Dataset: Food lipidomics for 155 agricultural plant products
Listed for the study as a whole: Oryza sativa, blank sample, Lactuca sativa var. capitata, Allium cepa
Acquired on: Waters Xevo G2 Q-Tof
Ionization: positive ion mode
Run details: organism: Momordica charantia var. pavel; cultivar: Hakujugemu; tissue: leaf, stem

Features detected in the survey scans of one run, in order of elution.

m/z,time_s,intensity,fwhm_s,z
915.535,316,5.0e2,10,-
616.246,316,3.4e2,10,-
893.768,317,1.5e3,5,-
1339.807,317,1.1e3,5,2
1513.049,318,1.0e3,8,-
1018.766,318,3.8e2,8,-
568.428,321,8.5e2,11,-
817.639,323,8.8e2,11,-
364.306,323,4.2e2,12,-
955.584,325,1.0e3,15,-
640.595,327,1.5e3,8,-
803.656,327,1.3e3,8,-
786.616,327,8.5e2,14,-
710.468,327,7.0e2,24,1
1021.664,327,6.3e2,6,-
171.149,327,5.5e2,14,-
715.498,327,5.3e2,15,-
734.563,329,3.6e2,17,-
950.730,330,1.0e3,10,-
597.435,330,1.0e3,17,-
787.609,330,9.5e2,14,-
183.150,330,4.8e2,41,-
427.373,330,4.7e2,12,-
781.543,330,4.6e2,14,-
129.102,330,4.2e2,41,-
435.328,330,3.9e2,10,-
748.613,330,3.7e2,14,-
569.425,330,3.7e2,16,-
1019.789,330,3.4e2,15,-
798.616,331,1.0e3,9,-
830.664,331,1.0e3,8,-
1044.766,331,8.6e2,8,-
790.648,331,8.1e2,14,-
789.620,331,6.3e2,15,-
886.580,331,5.4e2,8,-
869.547,331,4.9e2,8,-
815.592,333,3.6e2,21,-
149.928,335,8.8e2,10,-
603.532,335,7.4e2,8,-
761.593,335,6.1e2,20,-
689.503,335,5.2e2,15,-
903.576,335,4.2e2,11,-
884.638,337,1.2e3,12,-
891.524,337,7.6e2,10,-
908.546,337,6.3e2,12,-
190.959,338,6.5e2,19,-
882.703,338,4.7e2,17,-
114.091,338,4.3e2,28,-
671.472,338,4.3e2,23,-
843.706,340,1.5e3,15,-
832.671,340,1.3e3,9,-
969.780,340,9.9e2,8,-
885.657,340,9.7e2,14,-
833.702,340,8.5e2,12,-
690.515,340,7.6e2,16,-
969.740,340,6.8e2,5,-
844.619,340,4.9e2,12,-
815.747,342,1.3e3,7,-
1578.180,342,1.2e3,7,-
111.091,342,6.1e2,23,-
1003.766,343,1.6e3,7,-
170.124,343,1.0e3,18,-
710.479,343,7.4e2,28,-
979.754,345,1.4e3,9,-
712.493,345,9.2e2,32,-
1002.770,345,8.9e2,12,-
555.443,345,4.3e2,15,-
895.550,347,1.3e3,43,-
785.584,347,1.0e3,9,-
884.680,347,8.2e2,17,-
575.506,347,7.1e2,8,-
170.136,347,6.2e2,14,-
410.776,347,4.8e2,7,-
994.776,347,3.6e2,19,-
977.740,348,1.6e3,7,-
848.600,348,9.9e2,6,1
111.089,348,5.7e2,15,-
896.705,349,9.4e2,10,-
714.509,349,7.9e2,20,-
784.669,349,7.2e2,13,-
1001.774,349,6.9e2,12,-
689.490,349,6.6e2,22,-
843.639,349,6.3e2,12,-
886.651,349,5.2e2,5,-
716.527,349,3.7e2,11,-
885.644,350,5.6e2,30,-
713.489,350,4.7e2,6,-
915.723,350,3.8e2,12,-
338.342,350,3.3e2,18,-
1020.778,351,8.7e2,8,-
907.529,351,5.6e2,42,-
844.600,351,5.5e2,28,-
575.489,351,3.6e2,16,-
392.283,351,3.6e2,29,-
812.688,351,3.3e2,18,-
551.419,353,1.2e3,10,-
1094.805,353,5.9e2,12,-
846.702,353,3.7e2,12,-
954.749,355,1.1e3,14,-
713.501,355,4.7e2,23,-
898.649,357,1.1e3,30,-
188.958,357,7.6e2,43,-
781.549,357,5.8e2,17,-
763.601,357,3.6e2,11,-
887.515,359,6.7e2,7,-
718.545,359,5.9e2,11,-
803.630,359,5.7e2,16,-
551.425,361,1.5e3,10,-
842.661,361,1.3e3,14,-
785.607,361,6.6e2,19,-
786.590,361,5.7e2,17,-
424.791,361,5.1e2,27,-
427.372,361,4.9e2,23,-
768.638,361,3.6e2,13,-
882.709,364,1.5e3,9,-
819.690,364,1.4e3,14,-
980.761,364,1.3e3,12,-
597.461,364,1.2e3,16,1
852.688,364,1.1e3,10,-
787.592,364,1.1e3,12,-
898.737,364,9.6e2,17,-
884.733,364,6.8e2,8,-
1028.770,364,6.8e2,13,-
750.637,364,5.1e2,33,-
114.093,364,4.1e2,17,-
899.656,365,9.1e2,22,-
811.689,365,8.1e2,17,-
689.481,365,6.6e2,18,-
597.477,365,5.2e2,26,-
717.507,365,4.6e2,8,-
1442.922,367,1.3e3,10,-
839.694,367,1.3e3,12,-
838.702,367,7.9e2,10,-
690.504,368,1.6e3,51,1
593.275,368,1.5e3,14,1
1050.781,368,1.4e3,7,-
842.584,368,1.2e3,38,-
976.747,368,9.0e2,15,-
874.396,368,8.8e2,9,-
691.501,368,5.4e2,21,-
827.621,368,3.6e2,12,-
871.262,370,1.6e3,13,-
591.536,370,1.4e3,11,-
870.559,370,1.3e3,11,-
554.427,370,1.2e3,8,-
363.266,370,1.1e3,19,-
784.557,370,1.1e3,14,-
714.507,370,1.0e3,40,1
834.720,370,9.7e2,19,-
671.461,370,5.2e2,41,-
171.145,370,4.9e2,46,-
695.468,370,3.5e2,30,-
475.424,370,3.3e2,12,-
1028.751,372,1.3e3,9,-
943.757,372,6.1e2,11,-
797.662,372,5.9e2,21,-
909.519,372,5.8e2,30,-
695.454,372,4.2e2,26,-
165.129,374,1.5e3,10,-
823.655,374,1.3e3,12,-
796.647,374,7.6e2,13,-
733.651,374,6.8e2,8,-
711.468,374,6.1e2,26,-
279.160,374,4.5e2,20,-
781.551,374,4.1e2,10,-
183.147,374,3.4e2,12,-
391.280,376,1.2e3,19,-
169.135,376,7.8e2,28,-
823.670,376,7.7e2,12,-
955.762,376,6.9e2,10,-
939.766,376,5.6e2,13,-
814.666,376,4.5e2,9,-
900.659,376,4.0e2,21,-
873.722,376,3.4e2,15,-
1441.927,378,6.4e2,22,-
906.719,378,4.7e2,15,-
139.122,378,4.7e2,50,-
620.578,379,1.5e3,8,-
895.528,379,7.5e2,17,-
1004.790,379,3.3e2,17,-
1443.934,380,1.4e3,12,1
841.685,380,1.2e3,6,-
712.489,380,1.1e3,31,1
462.851,380,9.4e2,4,-
1463.949,380,7.4e2,13,-
760.585,380,5.3e2,13,-
830.667,382,1.3e3,15,-
886.755,382,7.5e2,17,-
734.665,382,5.6e2,9,-
171.149,382,5.0e2,18,-
573.480,382,4.6e2,9,-
155.116,382,3.7e2,15,-
1074.819,383,1.3e3,8,1
1036.800,383,8.0e2,9,-
748.615,383,7.2e2,11,-
824.706,383,4.2e2,11,-
726.676,385,1.5e3,8,-
839.647,385,7.9e2,10,-
840.667,385,5.3e2,9,-
779.531,385,4.6e2,22,-
125.105,385,4.3e2,11,-
427.372,385,3.6e2,14,-
151.125,385,3.6e2,11,-
535.434,387,1.0e3,12,-
798.633,387,6.7e2,7,-
1058.796,387,5.0e2,11,-
461.375,387,3.8e2,7,-
893.709,387,3.4e2,12,-
575.502,387,3.4e2,18,-
780.546,388,8.3e2,10,-
885.555,388,6.4e2,13,-
779.520,388,4.4e2,11,-
581.431,390,1.0e3,11,-
914.777,390,8.4e2,13,-
536.434,390,6.5e2,27,-
780.610,391,8.3e2,11,-
785.587,391,4.0e2,10,-
183.149,392,6.6e2,23,-
980.835,392,5.6e2,6,-
462.851,392,5.5e2,8,-
920.768,392,5.4e2,4,-
919.737,392,5.0e2,4,-
392.289,392,4.8e2,13,-
125.109,392,4.2e2,8,-
906.777,392,1.5e3,5,1
169.132,392,1.4e3,47,-
147.934,392,8.7e2,9,-
581.472,392,5.8e2,14,-
870.706,392,4.9e2,6,-
908.526,392,4.9e2,8,-
823.691,392,3.5e2,14,-
461.380,392,3.3e2,7,-
338.336,392,3.3e2,6,-
905.769,393,1.1e3,6,-
772.269,393,9.6e2,3,-
765.624,393,8.1e2,3,-
781.647,393,7.1e2,11,-
748.603,393,6.5e2,6,-
824.667,393,5.7e2,3,-
892.750,393,3.8e2,5,-
816.660,394,9.4e2,5,-
874.563,394,8.5e2,8,-
903.538,394,7.4e2,4,-
784.661,394,7.1e2,7,1
774.274,394,7.0e2,5,-
535.421,394,6.8e2,7,-
129.099,394,6.5e2,7,-
893.769,394,4.7e2,5,-
1055.770,395,1.2e3,4,-
846.693,395,8.1e2,9,1
907.800,395,7.1e2,5,-
450.355,395,4.8e2,19,-
906.542,395,4.5e2,5,-
713.497,395,4.0e2,13,-
547.499,395,3.4e2,5,-
469.863,395,3.4e2,8,-
740.675,396,9.9e2,6,1
1056.789,396,9.2e2,3,-
896.706,396,5.9e2,7,-
759.563,396,5.0e2,5,-
824.697,396,4.9e2,7,-
207.158,396,4.2e2,6,-
427.378,396,4.0e2,6,-
1420.970,396,4.0e2,7,-
573.490,396,3.7e2,7,-
1436.977,397,9.3e2,9,1
871.701,397,3.5e2,6,-
517.497,397,1.4e3,6,1
1464.979,397,1.4e3,5,-
544.540,397,1.2e3,9,-
190.958,397,7.5e2,40,-
885.741,397,7.4e2,3,-
779.540,397,6.3e2,5,-
885.544,397,4.2e2,5,-
785.618,397,3.8e2,5,-
698.650,397,3.6e2,8,-
726.677,398,1.3e3,3,-
884.724,398,1.2e3,7,-
778.532,398,7.6e2,8,-
170.133,398,7.3e2,6,-
755.747,398,5.7e2,3,-
1001.806,398,5.4e2,3,-
1032.798,398,4.3e2,7,1
825.691,398,4.2e2,10,-
151.123,398,4.2e2,9,-
896.548,398,3.4e2,9,-
872.722,398,1.2e3,3,-
861.745,398,7.4e2,2,-
873.737,398,7.0e2,5,-
747.608,398,4.8e2,7,-
142.122,398,3.4e2,23,-
139.120,399,8.0e2,2,-
1076.836,399,5.4e2,5,1
692.531,399,5.4e2,2,-
575.496,399,3.9e2,4,-
885.732,400,8.7e2,3,-
301.214,400,4.0e2,5,-
824.661,400,3.4e2,6,-
874.515,400,3.4e2,7,-
690.506,400,1.1e3,6,1
758.572,400,8.0e2,8,-
536.510,400,4.0e2,5,-
784.576,400,9.2e2,9,1
1445.950,400,8.4e2,9,-
786.600,400,4.4e2,17,-
907.542,400,3.3e2,4,-
760.681,401,6.7e2,4,1
783.628,401,6.5e2,3,-
896.735,401,4.5e2,4,-
785.600,401,4.4e2,5,-
784.650,401,4.1e2,5,-
826.693,401,3.8e2,4,-
842.590,402,5.0e2,6,-
711.485,402,3.9e2,7,-
874.583,402,6.4e2,5,-
922.764,403,1.0e3,5,-
149.027,403,7.1e2,5,-
1465.012,403,5.7e2,4,-
894.495,403,3.5e2,3,-
778.546,404,8.3e2,3,-
928.778,404,7.7e2,4,-
780.530,404,5.3e2,8,1
552.536,404,5.1e2,8,-
593.467,404,5.0e2,2,-
930.772,404,4.4e2,5,-
199.170,404,3.8e2,4,-
921.754,404,8.5e2,6,-
1446.953,404,5.8e2,4,-
787.604,404,4.5e2,6,-
896.688,404,3.8e2,3,-
929.615,404,1.2e3,2,1
190.956,404,7.4e2,10,-
671.464,404,6.4e2,7,-
693.443,404,4.0e2,7,-
535.507,405,1.3e3,18,1
170.129,405,1.2e3,36,-
922.746,405,7.1e2,5,-
909.513,405,3.8e2,5,-
183.147,405,7.3e2,5,-
714.515,405,7.1e2,4,1
850.622,405,6.8e2,3,-
711.469,405,5.8e2,2,-
1437.908,405,4.2e2,3,-
544.549,405,3.7e2,5,-
883.688,405,1.0e3,5,-
710.475,405,1.0e3,5,-
1059.822,405,8.4e2,2,-
748.674,405,6.6e2,4,-
722.644,405,6.5e2,6,-
762.710,405,5.8e2,2,-
251.187,405,4.1e2,2,-
930.595,405,3.9e2,6,-
778.533,406,9.0e2,2,-
1460.958,406,6.2e2,3,-
170.127,406,1.3e3,6,-
851.622,406,5.2e2,3,-
1443.925,406,4.7e2,7,1
1462.996,406,1.1e3,3,-
689.490,406,7.9e2,5,-
850.596,406,5.4e2,5,-
907.517,406,3.8e2,3,1
1060.828,406,3.8e2,6,-
921.720,406,3.3e2,3,-
760.581,407,3.9e2,3,-
782.572,407,3.5e2,2,-
725.602,407,3.3e2,5,-
535.499,407,9.6e2,5,1
871.685,407,8.7e2,3,-
149.025,407,8.6e2,5,-
1436.982,407,5.4e2,4,-
129.105,407,5.2e2,5,-
1064.788,407,4.1e2,3,-
762.668,407,3.9e2,2,1
301.219,407,3.8e2,5,-
693.451,407,3.5e2,2,-
928.784,407,5.0e2,2,-
392.293,407,4.4e2,2,-
185.118,407,3.8e2,2,-
781.546,407,3.7e2,3,-
712.492,407,9.5e2,12,-
892.515,407,4.8e2,1,-
708.659,407,3.8e2,2,-
698.629,407,3.7e2,6,-
1439.948,407,3.5e2,3,-
883.705,408,9.3e2,5,1
850.709,408,6.1e2,2,-
784.562,408,5.5e2,2,-
476.868,408,4.9e2,5,-
763.692,408,4.6e2,2,-
892.570,408,3.4e2,2,-
850.723,408,6.8e2,3,-
758.578,408,6.1e2,3,-
780.550,408,6.0e2,2,-
670.639,408,4.0e2,4,-
695.455,408,3.5e2,3,-
183.152,408,9.4e2,1,-
1058.796,408,6.8e2,1,-
779.535,408,4.7e2,3,-
536.509,408,4.2e2,4,-
718.537,408,4.1e2,1,-
